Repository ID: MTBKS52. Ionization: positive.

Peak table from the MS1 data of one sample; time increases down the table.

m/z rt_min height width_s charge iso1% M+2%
128.956 6.07 7.0e1 12 - - -
1123.222 6.07 3.0e1 4 - - -
1279.221 6.07 1.3e1 4 - - -
171.995 6.11 1.2e1 4 - - -
114.977 6.11 8.6e0 3 - - -
690.212 6.11 6.0e1 5 - - -
115.970 6.11 2.1e1 6 - - -
1023.317 6.13 1.2e1 3 - - -
630.141 6.14 1.7e1 3 - - -
1463.507 6.14 1.4e1 4 - - -
115.964 6.15 2.1e1 5 - - -
269.181 6.16 1.9e1 5 - - -
797.250 6.16 1.8e1 7 - - -
141.963 6.16 5.2e1 14 - - -
128.955 6.17 6.5e1 11 - - -
1702.034 6.18 1.6e1 5 - - -
139.982 6.19 1.2e1 5 - - -
163.098 6.19 8.1e0 3 - - -
186.965 6.22 4.8e1 4 - - -
149.958 6.22 1.1e1 4 - - -
824.360 6.22 4.6e1 4 - - -
114.077 6.23 1.0e1 4 - - -
115.078 6.24 3.8e1 4 - - -
112.017 6.25 3.3e1 11 - - -
171.992 6.25 1.6e1 5 - - -
287.060 6.28 9.9e1 5 - - -
111.022 6.28 6.9e1 7 - - -
791.251 6.29 1.8e1 4 - - -
552.232 6.29 1.5e1 3 - - -
111.986 6.30 3.3e1 7 - - -
257.228 6.30 1.7e1 4 - - -
499.291 6.30 1.1e1 3 - - -
179.152 6.31 5.3e1 5 - - -
186.959 6.33 3.8e1 4 - - -
432.159 6.33 1.2e1 3 - - -
399.205 6.33 6.9e1 4 - - -
805.360 6.33 9.2e0 4 - - -
442.264 6.34 7.6e1 6 - - -
669.173 6.36 2.9e1 3 - - -
145.049 6.36 1.4e1 4 - - -
117.958 6.36 1.0e1 2 - - -
283.247 6.36 9.8e0 3 - - -
158.969 6.37 1.1e2 4 - - -
295.103 6.37 1.6e1 5 - - -
145.941 6.38 1.5e1 6 - - -
127.041 6.38 1.2e1 4 - - -
111.519 6.38 1.0e1 6 - - -
113.968 6.38 7.2e1 10 - - -
186.966 6.38 5.1e1 6 - - -
100.504 6.40 9.1e0 3 - - -
925.223 6.41 1.4e1 4 - - -
159.119 6.43 2.6e1 4 - - -
284.072 6.43 2.4e1 5 - - -
115.971 6.43 1.9e1 3 - - -
100.511 6.43 1.5e1 5 - - -
1464.389 6.43 1.1e1 5 - - -
141.964 6.44 6.3e1 11 - - -
419.105 6.44 4.6e1 3 - - -
1462.916 6.45 7.1e0 7 - - -
729.219 6.46 4.6e1 6 - - -
141.962 6.49 6.2e1 3 - - -
1964.856 6.50 1.3e1 3 - - -
847.219 6.52 1.2e1 5 - - -
699.197 6.53 3.3e1 3 - - -
159.973 6.53 1.5e1 6 - - -
117.970 6.53 9.8e0 4 - - -
100.507 6.55 1.8e1 7 - - -
145.933 6.55 1.0e1 5 - - -
114.079 6.55 8.4e0 5 - - -
128.955 6.56 7.5e1 12 - - -
141.966 6.56 5.5e1 6 - - -
112.017 6.57 4.6e1 9 - - -
241.880 6.60 1.2e1 5 - - -
186.960 6.62 4.8e1 9 - - -
128.970 6.62 3.1e1 5 - - -
113.968 6.64 6.6e1 5 1 17 -
171.996 6.64 2.1e1 5 - - -
115.961 6.65 2.2e1 4 - - -
100.510 6.65 1.7e1 5 - - -
729.401 6.66 1.2e1 4 - - -
113.965 6.68 6.9e1 4 - - -
676.251 6.71 6.1e0 5 - - -
154.992 6.71 2.1e1 8 - - -
785.806 6.71 8.1e0 4 - - -
117.959 6.72 8.0e0 3 - - -
140.988 6.72 6.6e0 4 - - -
130.970 6.73 8.5e1 43 - - -
128.957 6.74 7.6e1 5 - - -
145.940 6.74 1.7e1 4 - - -
1139.436 6.74 7.1e0 4 - - -
113.011 6.74 7.1e0 6 - - -
143.963 6.76 1.5e1 7 - - -
114.085 6.76 1.1e1 5 - - -
779.300 6.76 5.9e0 5 - - -
114.971 6.77 2.2e1 5 - - -
241.881 6.77 1.1e1 5 - - -
112.521 6.78 8.1e0 3 - - -
110.020 6.79 2.2e1 8 - - -
112.023 6.80 2.7e1 4 - - -
1963.754 6.82 4.1e0 4 - - -
925.282 6.82 1.7e1 3 - - -
1746.500 6.85 9.1e0 5 - - -
112.520 6.85 8.1e0 3 - - -
140.003 6.86 1.2e1 5 - - -
127.969 6.88 8.8e0 5 - - -
112.964 6.89 2.3e1 10 - - -
159.980 6.89 1.8e1 4 - - -
166.000 6.89 7.1e0 5 - - -
186.960 6.90 5.4e1 3 - - -
141.965 6.91 5.8e1 10 - - -
410.209 6.91 2.5e1 4 - - -
1461.683 6.93 5.1e1 7 - - -
110.021 6.93 1.8e1 3 - - -
114.973 6.93 9.6e0 3 - - -
114.075 6.93 8.1e0 3 - - -
112.018 6.95 3.9e1 6 - - -
169.980 6.95 1.9e1 5 - - -
158.022 6.95 8.1e0 4 - - -
102.086 6.95 6.1e0 4 - - -
130.971 6.97 8.3e1 16 - - -
113.967 6.98 8.7e1 61 - - -
115.963 6.98 2.2e1 6 - - -
1099.475 7.00 4.1e0 5 - - -
599.314 7.01 3.8e1 4 - - -
111.511 7.01 7.3e0 7 - - -
128.956 7.02 7.1e1 14 - - -
115.968 7.02 2.7e1 11 - - -
1469.403 7.03 8.8e0 3 - - -
114.972 7.04 1.4e1 5 - - -
117.927 7.04 6.1e0 4 - - -
114.076 7.04 1.2e1 10 - - -
1750.116 7.04 6.1e0 4 - - -
112.018 7.06 3.6e1 4 - - -
111.981 7.07 2.0e1 6 - - -
430.014 7.08 3.0e1 4 - - -
301.075 7.10 8.0e1 2 - - -
475.362 7.10 8.1e0 6 - - -
908.308 7.13 1.9e1 4 - - -
159.123 7.14 5.1e1 8 - - -
622.424 7.14 1.1e1 3 - - -
365.145 7.15 6.9e1 3 - - -
387.151 7.15 4.1e1 7 - - -
386.164 7.15 2.3e1 5 - - -
186.960 7.15 4.1e1 4 - - -
382.172 7.15 1.6e1 5 - - -
549.137 7.15 1.4e1 3 - - -
169.973 7.15 1.2e1 5 - - -
715.383 7.16 7.2e1 7 - - -
107.082 7.16 1.9e1 4 - - -
266.065 7.17 1.1e2 3 - - -
135.126 7.17 3.8e1 3 - - -
487.340 7.17 2.5e1 6 - - -
701.430 7.17 9.1e0 4 - - -
497.149 7.18 1.1e2 7 - - -
213.158 7.18 7.2e1 4 - - -
235.177 7.18 4.9e1 5 - - -
149.137 7.19 1.0e2 6 - - -
385.160 7.19 8.6e1 4 - - -
111.089 7.19 1.0e1 5 - - -
169.978 7.20 1.4e1 4 - - -
156.993 7.23 1.6e1 5 - - -
1704.505 7.24 6.0e0 4 - - -
154.997 7.25 1.7e1 4 - - -
616.323 7.25 1.5e1 5 - - -
1461.251 7.27 1.8e1 8 - - -
169.986 7.29 2.3e1 9 - - -
276.200 7.29 8.1e0 3 - - -
115.968 7.30 2.4e1 5 - - -
186.966 7.31 5.0e1 6 - - -
100.511 7.32 2.1e1 6 - - -
114.078 7.32 7.5e0 9 - - -
113.018 7.33 8.4e0 6 - - -
139.990 7.34 2.8e1 7 - - -
128.957 7.35 7.3e1 15 - - -
112.015 7.35 4.8e1 12 - - -
110.021 7.36 2.5e1 12 - - -
1461.606 7.37 3.4e1 3 - - -
111.987 7.39 3.1e1 11 - - -
159.975 7.39 1.7e1 5 - - -
313.237 7.39 7.0e0 5 - - -
111.021 7.42 1.0e2 73 - - -
117.966 7.42 1.1e1 5 - - -
401.176 7.42 5.3e1 7 - - -
141.964 7.44 6.1e1 12 - - -
159.967 7.45 1.9e1 5 - - -
165.992 7.45 1.1e1 2 - - -
474.138 7.45 1.0e1 5 - - -
1461.178 7.47 2.1e1 6 - - -
1464.001 7.48 1.2e1 4 - - -
111.983 7.48 2.2e1 8 - - -
313.277 7.48 1.5e1 4 - - -
238.069 7.49 4.3e1 8 - - -
143.955 7.49 1.6e1 3 - - -
165.131 7.50 1.1e2 4 - - -
147.125 7.50 7.0e1 4 - - -
130.973 7.50 6.4e1 12 - - -
112.020 7.50 4.2e1 13 - - -
114.090 7.50 7.1e0 2 - - -
110.019 7.51 2.5e1 4 - - -
111.519 7.51 1.3e1 6 - - -
